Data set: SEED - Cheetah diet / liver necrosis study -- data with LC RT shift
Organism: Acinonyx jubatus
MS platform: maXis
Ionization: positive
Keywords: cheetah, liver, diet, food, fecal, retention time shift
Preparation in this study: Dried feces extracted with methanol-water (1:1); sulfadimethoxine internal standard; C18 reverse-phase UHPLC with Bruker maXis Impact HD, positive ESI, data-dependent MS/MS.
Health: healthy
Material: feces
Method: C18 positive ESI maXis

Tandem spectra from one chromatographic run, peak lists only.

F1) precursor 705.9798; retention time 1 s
masses = [84.9600,602.0230,603.0194,622.0169,644.0121,645.0219,646.0092,685.9607,705.9806];
heights = [8,31,8,5,100,13,5,10,41];

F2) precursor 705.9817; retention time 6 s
masses = [84.9619,582.0222,602.0210,603.0331,622.0269,644.0090,645.0159,685.9766,705.9850];
heights = [5,5,31,8,4,100,14,6,47];

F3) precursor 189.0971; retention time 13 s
masses = [68.9832,84.9604,86.9933,88.9917,96.9889,99.0288,102.9705,105.0039,117.0402,123.0147];
heights = [22,100,33,5,6,6,7,21,7,5];

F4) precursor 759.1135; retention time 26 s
masses = [121.0650,122.0676,138.0913,540.0063,622.0291,623.0334,624.0330];
heights = [37,3,14,3,100,13,2];

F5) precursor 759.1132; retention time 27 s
masses = [121.0650,122.0680,138.0909,540.0047,622.0283,623.0317,624.0316];
heights = [35,2,16,3,100,12,2];

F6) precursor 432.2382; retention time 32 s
masses = [170.0482,188.0575,206.0720,207.0533,224.0811,301.1430,302.1271,319.1536,320.1599,337.1660];
heights = [21,21,31,12,39,47,10,100,29,35];

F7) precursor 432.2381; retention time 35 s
masses = [170.0491,188.0605,189.0426,206.0688,224.0818,301.1448,302.1244,319.1542,320.1545,337.1635];
heights = [33,29,15,27,49,59,14,100,14,53];

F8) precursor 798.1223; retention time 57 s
masses = [159.0907,160.0764,161.0768,177.1025,178.1071,622.0250,631.5129];
heights = [14,100,9,94,22,20,3];

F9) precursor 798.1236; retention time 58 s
masses = [159.0916,160.0753,161.0791,177.1016,178.1033,622.0308];
heights = [11,100,11,84,4,14];

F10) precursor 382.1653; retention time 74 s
masses = [84.9589,138.0224,156.0329,174.0438,184.0278,202.0382,203.0400,220.0484,283.0969,301.1114];
heights = [3,5,13,8,93,100,8,33,14,5];

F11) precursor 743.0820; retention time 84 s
masses = [105.0706,122.0589,122.0978,123.1010,621.9529,622.0273,623.0308,644.0092,645.0141];
heights = [21,15,15,4,3,67,10,100,13];

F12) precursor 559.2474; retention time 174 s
masses = [115.0398,129.1017,133.0495,157.0481,173.0909,231.1343,344.1814,345.1843,476.2222,477.2258];
heights = [13,7,18,7,8,34,100,18,57,12];

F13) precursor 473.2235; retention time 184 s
masses = [116.0707,195.0762,196.0793,213.0859,215.1373,223.0705,224.0734,232.1428,294.1443,322.1381];
heights = [16,63,8,4,2,100,12,3,11,8];

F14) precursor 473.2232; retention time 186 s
masses = [70.0657,116.0705,187.1069,195.0761,196.0795,213.0854,223.0705,224.0749,294.1436,322.1390];
heights = [3,17,10,64,7,3,100,13,10,7];

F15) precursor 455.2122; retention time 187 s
masses = [116.0708,166.0493,195.0757,196.0790,213.0867,223.0705,224.0735,232.1443,294.1434,322.1376];
heights = [12,3,78,8,3,100,13,3,9,5];

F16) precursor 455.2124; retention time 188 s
masses = [86.0962,116.0707,195.0757,196.0788,223.0706,224.0727,245.1134,294.1444,322.1385,342.1643];
heights = [3,14,87,9,100,14,5,9,6,6];

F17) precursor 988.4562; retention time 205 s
masses = [214.1178,344.1460,432.2104,458.1873,557.2565,558.2505,656.3266,657.3260,899.4076,988.4543];
heights = [39,39,22,28,52,23,27,21,26,100];

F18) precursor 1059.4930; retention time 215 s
masses = [186.1242,428.2133,458.1853,557.2513,558.2696,800.3408,871.3740,872.3789,984.4664,1059.4917];
heights = [21,21,76,28,18,39,42,19,46,100];

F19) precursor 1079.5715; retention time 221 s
masses = [317.2180,396.2227,432.2462,519.2770,520.2786,753.3780,763.3649,867.4221,1061.5735,1079.5713];
heights = [6,2,3,6,3,3,2,2,2,100];

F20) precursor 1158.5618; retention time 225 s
masses = [428.2143,557.2571,602.3133,656.3245,899.4092,970.4459,971.4478,1083.5298,1084.5310,1158.5609];
heights = [13,29,12,29,22,29,14,26,15,100];

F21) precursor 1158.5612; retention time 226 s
masses = [428.2161,458.1877,557.2569,656.3260,899.4109,970.4442,971.4506,1083.5289,1084.5325,1158.5597];
heights = [14,13,29,31,22,28,19,27,14,100];

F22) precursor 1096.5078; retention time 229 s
masses = [209.1029,340.1446,414.2350,415.2390,570.1979,655.2876,683.2807,684.2838,965.4127,1096.5062];
heights = [11,8,14,5,16,9,46,14,7,100];

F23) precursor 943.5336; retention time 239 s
masses = [189.0865,342.1779,390.2133,391.2151,441.2444,509.3112,526.3375,560.3147,674.3597,943.5341];
heights = [8,4,19,6,4,4,6,5,5,100];

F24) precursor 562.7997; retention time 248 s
masses = [70.0659,151.0386,172.0720,183.1496,186.1228,214.1182,215.1387,216.1414,241.0928,259.1027];
heights = [11,10,9,8,6,12,100,14,7,5];

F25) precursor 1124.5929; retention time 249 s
masses = [215.1386,425.2766,426.2795,584.2300,683.3013,684.3015,700.3267,701.3265,910.4642,1124.5917];
heights = [66,61,14,16,57,21,100,30,40,81];

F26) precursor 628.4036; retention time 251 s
masses = [86.0963,137.0594,151.0378,167.0705,179.0708,181.0494,182.0551,227.1730,271.1386,453.0999];
heights = [9,7,8,10,15,100,7,7,8,8];

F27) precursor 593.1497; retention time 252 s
masses = [120.0807,137.0596,151.0397,167.0693,179.0691,181.0490,182.0529,302.1501,485.1491,591.3063];
heights = [11,23,8,5,26,100,11,21,5,5];

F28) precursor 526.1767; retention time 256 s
masses = [120.0796,369.1753,387.1854,405.1956,423.2060,485.1506,486.1548,503.1617,504.1638,505.1657];
heights = [14,6,12,10,7,54,19,100,29,8];

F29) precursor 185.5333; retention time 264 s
masses = [118.0420,147.0100,149.0161,152.0622,156.0145,165.0199,174.0253,181.0649,182.0686,183.0314];
heights = [11,26,7,19,27,46,100,20,7,10];

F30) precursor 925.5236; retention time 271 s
masses = [155.0830,159.0901,173.0956,285.0753,307.0574,591.3139,908.5096,922.0127,923.0154,925.5206];
heights = [9,11,11,9,94,11,8,100,38,59];

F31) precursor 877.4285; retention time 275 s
masses = [228.1344,229.1166,246.1446,256.1437,284.1381,412.1990,529.2758,530.2746,699.3278,798.3945];
heights = [35,45,40,35,47,67,100,39,33,59];

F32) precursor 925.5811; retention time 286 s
masses = [341.2169,355.2351,358.1971,426.3076,454.3022,455.3049,471.2792,567.3865,568.3890,922.0068];
heights = [34,36,56,25,100,25,20,72,21,23];

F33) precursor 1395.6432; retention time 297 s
masses = [127.0394,163.0603,169.0492,187.0610,229.0710,289.0921,290.0978,421.3506,439.3568,457.3674];
heights = [12,12,21,14,51,100,12,11,19,15];

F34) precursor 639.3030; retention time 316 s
masses = [301.1552,302.1584,329.1475,413.1750,429.1639,430.1662,431.1817,432.1842,516.2336,639.3026];
heights = [100,18,32,19,92,31,82,26,44,39];

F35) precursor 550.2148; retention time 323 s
masses = [411.2227,429.2316,447.2413,448.2476,509.1855,510.1915,527.1993,528.2003,545.2104,546.2148];
heights = [28,36,86,23,59,16,100,28,36,10];

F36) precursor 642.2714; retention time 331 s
masses = [127.0388,147.1182,301.1546,302.1572,371.1526,413.1706,414.1739,431.1772,432.1849,503.2668];
heights = [4,5,100,12,4,5,4,26,9,7];

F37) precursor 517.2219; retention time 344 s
masses = [142.9389,144.9339,397.2697,411.2178,413.2326,429.2339,447.2430,467.2682,514.3570,515.3608];
heights = [100,5,17,13,7,22,14,7,16,6];

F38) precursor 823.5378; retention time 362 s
masses = [413.2621,429.2360,435.2476,465.2573,624.3664,624.8691,625.3749,820.5141,821.5226,823.5410];
heights = [22,34,63,30,23,45,20,28,100,33];

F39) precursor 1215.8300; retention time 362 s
masses = [435.2482,436.2531,819.5087,820.5139,821.5204,822.5237,823.5108,825.5250,826.5283,827.5382];
heights = [95,21,69,96,100,43,17,80,38,14];

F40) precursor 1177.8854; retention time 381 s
masses = [339.2688,357.2794,358.2827,359.2856,375.2897,376.2932,767.5825,785.5928,786.5961,787.5998];
heights = [6,100,26,3,18,5,3,15,8,2];

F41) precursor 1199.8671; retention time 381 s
masses = [415.2827,416.2861,417.2894,433.2933,434.2967,807.5750,808.5791,809.5805];
heights = [100,26,4,13,3,18,9,3];

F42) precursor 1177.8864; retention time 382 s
masses = [339.2693,357.2797,358.2830,359.2856,375.2902,376.2935,767.5838,785.5942,786.5974];
heights = [6,100,26,3,17,5,3,13,7];

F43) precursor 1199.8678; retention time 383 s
masses = [413.2671,414.2709,415.2829,416.2861,417.2892,433.2933,434.2961,807.5750,808.5786,809.5818];
heights = [13,3,100,26,4,13,3,16,8,2];

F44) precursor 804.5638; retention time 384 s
masses = [355.2639,357.2787,358.2825,373.2748,410.2568,413.2667,414.2699,415.2816,416.2847,433.2922];
heights = [2,13,3,2,2,100,24,48,8,6];

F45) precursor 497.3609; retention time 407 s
masses = [107.0862,121.0996,149.1337,161.1332,179.0690,184.0710,189.1617,263.2023,439.3497,497.3587];
heights = [11,7,7,8,7,7,7,7,7,100];

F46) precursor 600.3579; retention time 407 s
masses = [498.3652,559.3311,560.3378,561.3395,577.3416,578.3458,579.3455,595.3504,596.3541,597.3556];
heights = [4,23,8,3,100,35,7,38,11,3];

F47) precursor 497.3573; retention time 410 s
masses = [86.0964,104.1069,124.9995,184.0731,185.0779,189.1623,258.1106,313.2745,478.3302,497.3592];
heights = [4,23,8,100,5,4,5,11,9,33];

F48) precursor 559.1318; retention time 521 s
masses = [223.0598,225.0429,225.0633,283.0496,285.0090,301.0577,355.0689,356.0754,357.0675,559.1299];
heights = [5,6,6,7,4,8,4,4,5,100];

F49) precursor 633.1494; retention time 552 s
masses = [73.0466,225.0637,285.0020,299.0547,355.0699,356.0703,357.0677,358.0674,361.0286,633.1527];
heights = [3,4,4,5,5,5,17,6,3,100];

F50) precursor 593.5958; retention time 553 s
masses = [281.0488,285.0108,299.0643,309.3293,310.3084,311.3145,327.3387,328.3386,355.0703,356.0735];
heights = [7,11,9,16,100,25,20,8,8,8];

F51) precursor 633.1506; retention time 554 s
masses = [224.0618,287.0089,299.0605,301.0618,355.0676,356.0621,357.0703,358.0694,361.0277,633.1500];
heights = [6,4,4,6,4,3,16,5,4,100];

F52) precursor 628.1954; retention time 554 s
masses = [223.0625,225.0423,267.0002,285.0110,299.0613,355.0687,356.0699,359.0290,371.1028,625.0330];
heights = [54,24,20,42,50,100,37,26,21,18];

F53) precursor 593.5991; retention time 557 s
masses = [282.2790,284.8123,302.1600,309.3268,310.3123,311.3165,327.3360,328.3362,593.5906];
heights = [3,3,3,24,100,26,25,4,8];

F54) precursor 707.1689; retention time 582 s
masses = [223.0640,225.0617,283.0508,299.0607,301.0595,355.0695,356.0689,357.0665,358.0652,707.1682];
heights = [4,5,3,4,4,4,5,8,3,100];

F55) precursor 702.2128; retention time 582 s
masses = [223.0634,281.0529,285.0091,299.0619,341.0180,355.0701,356.0699,357.0647,359.0300,371.1021];
heights = [49,27,23,38,24,100,53,25,36,34];

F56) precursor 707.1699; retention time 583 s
masses = [287.0123,301.0633,341.0141,355.0719,356.0740,357.0708,358.0698,361.0283,373.0991,707.1660];
heights = [6,6,4,5,6,10,3,5,4,100];

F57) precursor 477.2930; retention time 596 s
masses = [91.0551,121.0156,147.1185,251.0478,253.0423,254.0449,309.1031,310.1080,365.1673,366.1695];
heights = [10,5,8,5,100,6,49,10,29,12];

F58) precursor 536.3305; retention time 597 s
masses = [253.0423,281.2951,282.2790,283.2813,299.3040,309.1051,365.1678,366.1687,421.2280,499.2745];
heights = [55,14,100,17,31,86,99,23,16,26];

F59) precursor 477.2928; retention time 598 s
masses = [121.0137,147.1168,171.0137,251.0463,253.0427,307.1091,309.1053,310.1068,365.1660,366.1669];
heights = [8,9,8,10,100,8,66,9,52,8];

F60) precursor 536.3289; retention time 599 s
masses = [253.0428,281.2940,282.2789,283.2834,299.3043,309.1049,365.1676,366.1711,421.2292,499.2745];
heights = [21,21,100,21,21,39,58,13,12,18];

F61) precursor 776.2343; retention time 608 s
masses = [223.0642,281.0508,299.0600,341.0183,355.0693,356.0710,357.0700,359.0281,371.1021,429.0884];
heights = [30,28,31,17,100,33,20,30,33,25];

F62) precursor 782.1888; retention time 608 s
masses = [282.0472,355.0691,356.0723,357.0684,358.0693,359.0311,361.0263,372.0999,373.1032,782.1889];
heights = [5,9,10,19,6,5,9,5,5,100];

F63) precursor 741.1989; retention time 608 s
masses = [147.0659,149.0436,225.0434,239.0943,281.0507,299.0619,300.0614,341.0182,359.0291,415.0359];
heights = [23,38,29,27,56,100,27,33,56,33];

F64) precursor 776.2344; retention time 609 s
masses = [223.0630,281.0512,285.0106,299.0620,355.0700,356.0712,357.0697,359.0295,371.1007,429.0873];
heights = [29,23,21,48,100,34,22,36,26,23];

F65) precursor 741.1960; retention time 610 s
masses = [147.0643,149.0442,221.0837,239.0942,281.0490,299.0628,300.0623,341.0220,359.0280,415.0360];
heights = [42,32,26,35,58,100,35,30,74,34];

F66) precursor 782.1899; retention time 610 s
masses = [225.0600,299.0565,300.0586,301.0645,355.0708,356.0712,357.0677,358.0715,373.0966,782.1885];
heights = [6,6,6,7,5,9,15,7,5,100];

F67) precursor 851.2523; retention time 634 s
masses = [223.0627,281.0526,299.0617,355.0700,356.0712,357.0688,359.0287,371.1015,372.0995,429.0867];
heights = [19,13,25,100,39,13,24,40,16,24];

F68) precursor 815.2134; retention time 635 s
masses = [167.0555,221.0837,225.0435,239.0948,281.0517,299.0615,341.0189,355.0686,356.0719,359.0276];
heights = [23,21,28,44,28,53,26,100,43,23];

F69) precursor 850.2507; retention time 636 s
masses = [223.0624,281.0512,299.0606,341.0184,355.0692,356.0717,357.0667,359.0279,371.1019,429.0899];
heights = [19,15,30,17,100,35,19,24,31,19];

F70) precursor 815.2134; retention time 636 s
masses = [149.0454,167.0562,221.0854,239.0955,281.0503,299.0618,300.0618,355.0687,356.0688,359.0283];
heights = [28,17,32,48,42,36,22,100,30,21];

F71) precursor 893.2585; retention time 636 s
masses = [223.0637,281.0496,299.0636,355.0693,356.0682,357.0673,359.0309,371.1001,429.0901,430.0901];
heights = [23,24,26,100,28,21,24,25,27,16];

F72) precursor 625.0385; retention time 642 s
masses = [455.9876,477.9890,540.0057,558.0157,622.0284,623.0319];
heights = [2,4,11,4,100,17];

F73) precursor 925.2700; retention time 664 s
masses = [223.0641,299.0618,341.0159,355.0699,356.0703,357.0690,359.0272,371.1017,429.0894,922.0095];
heights = [19,23,16,100,39,23,27,43,38,42];

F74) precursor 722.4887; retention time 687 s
masses = [439.2046,495.2671,551.3295,552.3306,607.3903,608.3940,663.4539,664.4633,685.4363,686.4403];
heights = [9,31,34,11,27,17,18,10,100,30];

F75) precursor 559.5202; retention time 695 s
masses = [559.3910,559.5164];
heights = [6,100];

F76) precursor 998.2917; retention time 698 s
masses = [281.0532,299.0599,355.0706,356.0708,357.0679,359.0278,360.0267,371.1010,372.1027,429.0901];
heights = [16,27,100,34,16,25,18,58,25,33];

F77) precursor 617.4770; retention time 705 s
masses = [331.9529,393.9731,455.9874,475.9965,477.9864,540.0047,558.0152,559.5172,560.5211,615.5734];
heights = [13,22,25,26,39,88,21,100,38,13];

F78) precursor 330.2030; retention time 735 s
masses = [83.0606,124.0870,148.0875,165.1126,166.0964,166.1152,202.8738,207.1239,218.8663,230.1375];
heights = [15,65,23,100,17,11,10,17,10,12];
